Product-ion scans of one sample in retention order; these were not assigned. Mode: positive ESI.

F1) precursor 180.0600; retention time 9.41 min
# large [above 40% of base peak]
105.0506
# medium [10-40%]
152.0519, 162.0846
# small [below 10%]
134.0845

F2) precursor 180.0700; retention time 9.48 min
# large [above 40% of base peak]
105.1038
# medium [10-40%]
152.0794, 162.0576
# small [below 10%]
134.1278, 135.0978

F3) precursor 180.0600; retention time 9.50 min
# large [above 40% of base peak]
105.0932
# medium [10-40%]
152.0821, 162.0889
# small [below 10%]
134.0741, 135.0785, 148.0641

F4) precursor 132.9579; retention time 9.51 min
# large [above 40% of base peak]
88.9404, 101.0327
# medium [10-40%]
87.0691, 105.0847
# small [below 10%]
88.0487, 90.0248, 115.0639

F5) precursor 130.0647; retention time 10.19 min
# large [above 40% of base peak]
84.0998
# medium [10-40%]
74.0779, 87.0080, 98.1229, 102.0885, 112.0762, 113.1222
# small [below 10%]
85.0889, 86.0990, 98.9975, 100.9810

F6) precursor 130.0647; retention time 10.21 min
# large [above 40% of base peak]
84.0794
# medium [10-40%]
74.0463, 85.1069, 86.0013, 87.0521, 102.1101, 112.1111, 113.1127
# small [below 10%]
88.1101, 99.1306, 100.0412, 101.0519, 103.0354

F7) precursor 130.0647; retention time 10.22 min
# large [above 40% of base peak]
84.0822
# medium [10-40%]
74.0570, 86.0773, 86.9510, 102.0798
# small [below 10%]
85.1190, 88.0754, 99.0926, 101.0704

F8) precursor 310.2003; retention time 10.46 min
# large [above 40% of base peak]
121.1305, 251.1839
# medium [10-40%]
93.1101, 149.0801, 167.1225, 278.3161
# small [below 10%]
91.0876, 107.1171, 131.1119, 144.1186, 157.0850, 277.3055, 292.2913

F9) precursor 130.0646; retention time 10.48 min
# large [above 40% of base peak]
84.0771
# medium [10-40%]
74.0807, 86.0441, 87.0424, 88.1110, 98.1122, 102.1122
# small [below 10%]
101.0400, 103.0821

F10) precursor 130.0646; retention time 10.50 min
# large [above 40% of base peak]
84.1117
# medium [10-40%]
87.1109, 113.1227
# small [below 10%]
85.1161, 103.1196

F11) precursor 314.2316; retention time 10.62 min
# large [above 40% of base peak]
255.2246
# medium [10-40%]
135.1574, 153.1234
# small [below 10%]
171.1559

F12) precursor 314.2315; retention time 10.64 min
# large [above 40% of base peak]
255.2324
# medium [10-40%]
135.1710, 153.1626
# small [below 10%]
144.1794, 171.1884

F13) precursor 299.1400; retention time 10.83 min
# large [above 40% of base peak]
271.2136
# medium [10-40%]
226.1487, 239.1905, 240.1763, 254.1859, 255.2349, 257.2046, 281.2492, 282.1931, 284.1842
# small [below 10%]
197.1217, 198.1057, 210.1382, 211.1410, 212.1412, 225.1287, 227.1822, 236.1625, 238.2030, 241.1495, 253.2012, 256.2138, 269.2214, 270.2770, 272.1899, 285.1679

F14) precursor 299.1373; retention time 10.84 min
# large [above 40% of base peak]
271.2369
# medium [10-40%]
226.1947, 239.2010, 240.2036, 254.2101, 255.2515, 257.2291, 272.2372, 281.2572, 282.2210, 284.2151
# small [below 10%]
197.1511, 198.2002, 210.1811, 211.1414, 212.1643, 225.1883, 227.2179, 238.2131, 241.1750, 253.1916, 256.2318, 258.3263, 267.1681, 269.2621, 283.3349, 285.1887

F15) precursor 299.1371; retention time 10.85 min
# large [above 40% of base peak]
271.2269
# medium [10-40%]
226.1494, 239.1955, 240.1782, 254.2242, 255.2320, 257.2035, 272.1988, 281.2666, 282.1870, 284.2022
# small [below 10%]
197.1535, 198.1372, 211.1718, 212.1737, 225.1999, 227.1907, 238.1937, 241.1981, 253.1927, 256.2296, 258.2035, 269.1839, 270.2342, 283.2158, 285.1339

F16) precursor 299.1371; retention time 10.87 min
# large [above 40% of base peak]
271.2544
# medium [10-40%]
226.1834, 239.2212, 240.2115, 254.2426, 255.2132, 257.2091, 281.2747, 282.2085, 284.2064
# small [below 10%]
197.1407, 198.1266, 210.1531, 211.1400, 212.1755, 225.1592, 227.1762, 236.2096, 238.1752, 241.2318, 253.2287, 256.2090, 267.2482, 269.2282, 270.1886, 272.2185, 283.2161, 285.1730

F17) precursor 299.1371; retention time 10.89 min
# large [above 40% of base peak]
271.2352
# medium [10-40%]
226.1702, 239.1833, 240.1993, 254.1887, 255.2125, 257.2264, 272.2133, 281.2695, 282.2020, 284.1990
# small [below 10%]
197.1290, 198.1377, 199.1278, 210.1738, 211.1460, 212.1510, 225.1926, 227.1983, 236.1624, 238.2030, 241.1718, 253.2169, 256.1999, 267.2200, 269.2045, 283.2521, 285.1786

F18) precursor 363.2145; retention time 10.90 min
# large [above 40% of base peak]
309.3117, 327.3070, 345.2784
# medium [10-40%]
121.1358, 267.2821, 269.2681, 281.2778, 291.2818, 297.3020
# small [below 10%]
147.1508, 175.1900, 185.1804, 187.1179, 201.1631, 223.1760, 225.2101, 239.2110, 241.2399, 243.2256, 249.2692, 251.2451, 263.2793, 273.2476, 279.2920, 285.3024, 299.2737, 315.3129, 345.8827

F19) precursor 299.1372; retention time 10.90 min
# large [above 40% of base peak]
271.2317
# medium [10-40%]
226.1442, 239.1800, 240.1803, 254.2081, 255.2345, 257.2002, 272.2156, 281.2658, 282.2170, 284.1990
# small [below 10%]
197.2109, 198.1244, 211.1189, 212.1971, 225.1499, 227.1395, 238.1845, 241.2213, 253.2201, 256.1999, 264.1277, 267.2267, 269.1967, 283.1744, 285.1890

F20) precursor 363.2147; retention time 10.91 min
# large [above 40% of base peak]
309.3149, 327.3313, 345.2928
# medium [10-40%]
121.1465, 267.2622, 269.2814, 281.3013, 291.3013, 297.2816
# small [below 10%]
147.1553, 171.1398, 175.1267, 185.1842, 187.1889, 209.2041, 223.2122, 225.2026, 239.1824, 241.2399, 243.2435, 249.2471, 251.2396, 261.2392, 263.2454, 279.2439, 285.3080, 299.2463, 315.2995

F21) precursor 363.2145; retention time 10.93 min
# large [above 40% of base peak]
309.3119, 327.3062, 345.3177
# medium [10-40%]
121.1289, 267.2681, 269.3005, 281.2919, 291.2954, 297.3112
# small [below 10%]
147.1577, 171.1425, 175.1477, 185.1158, 187.1393, 201.1735, 209.1922, 225.2343, 239.2329, 241.2372, 249.2422, 251.2775, 263.2742, 265.2519, 279.3063, 285.2862, 299.3405, 315.3310, 328.0084

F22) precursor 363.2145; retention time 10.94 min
# large [above 40% of base peak]
309.2518, 327.2703, 345.2527
# medium [10-40%]
121.0917, 241.1668, 267.2213, 269.2378, 281.2245, 291.2277, 297.2222
# small [below 10%]
147.0759, 171.0265, 209.1223, 211.1814, 215.1590, 223.1673, 225.1397, 231.1743, 239.2792, 243.2897, 249.1836, 251.1639, 263.2725, 279.2271, 285.2252, 299.2933, 300.3588, 315.2840

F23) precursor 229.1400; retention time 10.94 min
# large [above 40% of base peak]
147.0487, 211.0884
# medium [10-40%]
128.9942, 169.1323, 193.0640
# small [below 10%]
83.0550, 88.0925, 111.0522, 117.1338, 141.1554, 145.1590, 173.1442, 176.1638, 183.1103, 185.1518, 186.0437, 187.1589, 194.1853, 197.1944, 200.0581, 201.1267, 202.1541, 212.1926, 214.1619

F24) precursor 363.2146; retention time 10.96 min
# large [above 40% of base peak]
309.3008, 327.2906, 345.3327
# medium [10-40%]
121.0868, 267.2524, 269.2771, 281.2776, 291.2766, 297.2977
# small [below 10%]
147.1232, 171.1169, 175.1075, 201.2001, 209.1757, 223.2816, 225.2107, 241.2441, 243.2502, 249.2464, 251.2216, 263.2921, 279.2768, 285.2829, 287.2957, 299.2520, 315.3203, 327.9640, 344.6689

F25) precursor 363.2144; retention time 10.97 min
# large [above 40% of base peak]
309.2963, 327.2973, 345.2969
# medium [10-40%]
121.1273, 267.2788, 269.2818, 281.2527, 291.2841, 297.2925
# small [below 10%]
147.1382, 171.1062, 187.1265, 201.1282, 209.1301, 211.1358, 223.1815, 225.2013, 239.2853, 241.2112, 243.2304, 249.2372, 251.2180, 263.2472, 265.2383, 279.2431, 285.2998, 299.2767, 315.3049

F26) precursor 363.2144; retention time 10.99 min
# large [above 40% of base peak]
309.2797, 327.3185, 345.3004
# medium [10-40%]
121.0865, 267.2659, 269.2955, 281.2661, 291.2707, 297.2847
# small [below 10%]
147.1617, 175.1853, 187.1255, 201.1763, 209.1320, 223.1607, 225.2033, 231.1938, 239.1768, 241.2381, 243.2316, 249.2417, 251.2231, 263.2735, 265.3170, 279.2833, 285.2978, 315.3297, 344.6772

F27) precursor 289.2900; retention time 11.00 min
# large [above 40% of base peak]
107.1307
# small [below 10%]
227.2471, 257.1713

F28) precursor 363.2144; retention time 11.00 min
# large [above 40% of base peak]
309.2800, 327.3070, 345.2864
# medium [10-40%]
121.1083, 267.2384, 269.2883, 281.2449, 291.2556, 297.2809
# small [below 10%]
171.0990, 187.1440, 201.1422, 209.1575, 223.1616, 225.1754, 231.1603, 239.1906, 241.2179, 243.2063, 249.2091, 251.2172, 263.3201, 265.1935, 273.2559, 279.2352, 285.2542, 299.2830, 315.2731

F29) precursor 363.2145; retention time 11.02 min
# large [above 40% of base peak]
309.3033, 327.3194, 345.3236
# medium [10-40%]
121.1494, 267.2710, 269.2923, 281.2783, 291.2874, 297.3146
# small [below 10%]
147.1334, 171.1426, 175.1212, 187.1629, 201.1605, 209.1071, 223.1985, 225.1686, 239.2580, 241.2459, 249.2787, 251.2349, 263.2254, 265.2379, 279.2973, 285.2910, 299.3265, 315.3345, 327.9224

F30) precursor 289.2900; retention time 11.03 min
# large [above 40% of base peak]
107.1247
# small [below 10%]
189.1868, 257.1780

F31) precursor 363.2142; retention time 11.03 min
# large [above 40% of base peak]
309.3085, 327.2823, 345.3268
# medium [10-40%]
121.1262, 267.2584, 269.2491, 281.2869, 291.2740, 297.2630
# small [below 10%]
171.1632, 187.1069, 201.1411, 209.2513, 223.2138, 225.2279, 231.1448, 239.2293, 241.2256, 243.2297, 249.2405, 251.1782, 263.2507, 279.2753, 285.2938, 287.3302, 299.3166, 315.3004, 344.6978

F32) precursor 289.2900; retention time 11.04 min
# large [above 40% of base peak]
107.1182
# small [below 10%]
245.9696, 257.1244

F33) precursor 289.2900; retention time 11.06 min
# large [above 40% of base peak]
106.1385
# medium [10-40%]
88.1189
# small [below 10%]
89.1103, 107.1306

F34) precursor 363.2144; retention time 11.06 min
# large [above 40% of base peak]
309.3137, 327.3195, 345.3530
# medium [10-40%]
121.1295, 267.3026, 269.2795, 281.2862, 291.2633, 297.2955
# small [below 10%]
147.1668, 175.1746, 187.1399, 201.1647, 209.1843, 223.2150, 225.2221, 239.2692, 241.2374, 243.2583, 249.2557, 251.2584, 263.3119, 273.2996, 279.2700, 285.3058, 299.3147, 315.3099, 328.0644

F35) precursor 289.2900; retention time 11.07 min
# large [above 40% of base peak]
89.1070, 107.1018
# medium [10-40%]
245.2728, 272.0964
# small [below 10%]
215.2561, 225.1547, 257.2022, 286.3336

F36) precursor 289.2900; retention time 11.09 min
# large [above 40% of base peak]
107.1394
# medium [10-40%]
103.1241
# small [below 10%]
99.1262, 242.7596, 272.1626

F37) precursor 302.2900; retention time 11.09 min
# large [above 40% of base peak]
201.1568, 285.2502
# medium [10-40%]
132.1372, 183.1876, 202.1385
# small [below 10%]
103.1019, 104.0758, 115.1290, 131.1477, 141.0873, 150.0872, 155.1299, 158.2029, 159.1234, 165.1960, 173.1528, 189.1281, 207.1814, 219.1105, 220.1787, 225.0901, 228.2345, 246.2895

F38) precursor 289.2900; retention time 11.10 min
# large [above 40% of base peak]
271.3405
# medium [10-40%]
107.1164
# small [below 10%]
89.1010

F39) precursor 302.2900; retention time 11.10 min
# large [above 40% of base peak]
132.1085, 201.1360, 285.2475
# medium [10-40%]
104.1072, 173.1433, 183.1281, 202.1693, 246.2680
# small [below 10%]
103.1243, 115.1004, 129.1111, 131.1334, 141.1478, 150.1372, 155.1487, 158.1551, 159.1076, 176.1621, 207.1552, 219.2474, 220.1729, 225.2086, 228.2299

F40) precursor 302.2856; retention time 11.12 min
# large [above 40% of base peak]
132.0889, 201.1579, 202.1389, 285.2743
# medium [10-40%]
104.0796, 131.1257, 158.1520, 173.1274, 183.1625, 246.2823
# small [below 10%]
90.0615, 103.0831, 115.0771, 127.1259, 129.0900, 141.1100, 150.0740, 155.1107, 157.1788, 159.1268, 176.1749, 189.1365, 207.1642, 219.1736, 220.1921, 225.1387, 228.2330, 258.1881

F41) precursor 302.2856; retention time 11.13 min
# large [above 40% of base peak]
132.1274, 201.1618, 202.1496, 285.2541
# medium [10-40%]
104.1106, 131.1250, 158.1376, 173.1581, 183.1561, 246.2827
# small [below 10%]
103.1214, 115.0858, 129.1023, 150.1724, 155.1339, 159.1307, 170.2004, 176.1516, 189.2075, 207.1563, 219.1361, 220.2120, 225.1226, 228.2664, 258.2526

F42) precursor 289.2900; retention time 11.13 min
# large [above 40% of base peak]
103.1374, 272.0498
# medium [10-40%]
118.1204, 173.0977, 201.2557, 227.2872
# small [below 10%]
125.1022, 131.0284, 162.9975, 171.1742, 184.2310, 188.2218, 199.2498, 211.2162, 218.9491, 228.1832, 235.2721, 257.2053, 258.1517, 259.2947, 261.1577, 274.1488

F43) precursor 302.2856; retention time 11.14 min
# large [above 40% of base peak]
132.1312, 201.1867, 202.1787, 285.3137
# medium [10-40%]
104.1111, 131.1740, 158.1730, 173.1756, 176.1702, 183.1815
# small [below 10%]
90.1025, 99.1077, 115.1215, 116.1191, 127.1371, 129.1186, 141.1336, 150.1145, 155.1112, 159.1309, 207.1903, 219.1851, 220.2644, 225.2247

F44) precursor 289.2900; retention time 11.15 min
# large [above 40% of base peak]
106.1431
# medium [10-40%]
102.1359
# small [below 10%]
107.1189

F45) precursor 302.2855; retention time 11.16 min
# large [above 40% of base peak]
132.1132, 201.1707, 202.1406, 285.2637
# medium [10-40%]
103.1015, 104.1089, 131.1155, 158.0950, 173.1269, 183.1583, 246.2762
# small [below 10%]
90.0941, 115.1010, 116.1246, 122.0726, 129.1609, 141.1875, 150.0759, 155.1260, 176.1456, 207.1565, 219.2275, 225.2346, 228.2558, 258.2298

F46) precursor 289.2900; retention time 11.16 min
# large [above 40% of base peak]
88.1156, 106.1019, 271.3407
# small [below 10%]
89.0747, 107.1325, 226.2735

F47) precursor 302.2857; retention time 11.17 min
# large [above 40% of base peak]
132.0777, 201.1413, 285.2486
# medium [10-40%]
103.0958, 104.0700, 131.0876, 158.1504, 173.1316, 183.1406, 202.1377, 246.2396
# small [below 10%]
116.1113, 141.1028, 150.1052, 155.1967, 159.1947, 170.2159, 176.1320, 219.1402, 220.1485, 225.1743, 228.2355, 240.1602

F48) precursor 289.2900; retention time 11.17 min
# large [above 40% of base peak]
88.1193, 106.1421
# medium [10-40%]
102.1387
# small [below 10%]
107.1294

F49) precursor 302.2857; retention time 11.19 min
# large [above 40% of base peak]
132.1273, 201.1461, 202.1444, 285.2522
# medium [10-40%]
103.0807, 104.0634, 131.1164, 158.1432, 173.1227, 183.1561, 246.2780
# small [below 10%]
115.1091, 116.1254, 129.0901, 141.1212, 150.0986, 155.1285, 157.1134, 159.1243, 170.2012, 176.1727, 207.2265, 219.1575, 220.1681, 228.2508, 284.2981

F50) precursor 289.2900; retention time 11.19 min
# large [above 40% of base peak]
226.2697
# small [below 10%]
121.0849, 145.0831, 185.1776, 192.0499, 201.2352, 215.0898, 217.7579, 229.1898, 233.0572, 235.1740, 257.1184, 259.3015, 262.0307, 272.3217

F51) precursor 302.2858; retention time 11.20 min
# large [above 40% of base peak]
132.1457, 201.2055, 202.1769, 285.2979
# medium [10-40%]
103.1373, 104.1267, 131.1427, 158.1790, 173.1720, 176.1798, 183.1670, 228.2727, 246.3049
# small [below 10%]
115.1091, 122.1236, 129.1669, 141.1488, 150.1622, 155.1794, 170.2102, 207.1932, 219.2211, 220.2661, 225.2300, 285.9141

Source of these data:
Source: Homo sapiens
MS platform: LTQ Orbitrap Velos (Thermo Scientific)
Study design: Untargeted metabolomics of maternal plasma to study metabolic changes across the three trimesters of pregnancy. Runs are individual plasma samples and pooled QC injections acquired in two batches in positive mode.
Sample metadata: material: maternal plasma
Data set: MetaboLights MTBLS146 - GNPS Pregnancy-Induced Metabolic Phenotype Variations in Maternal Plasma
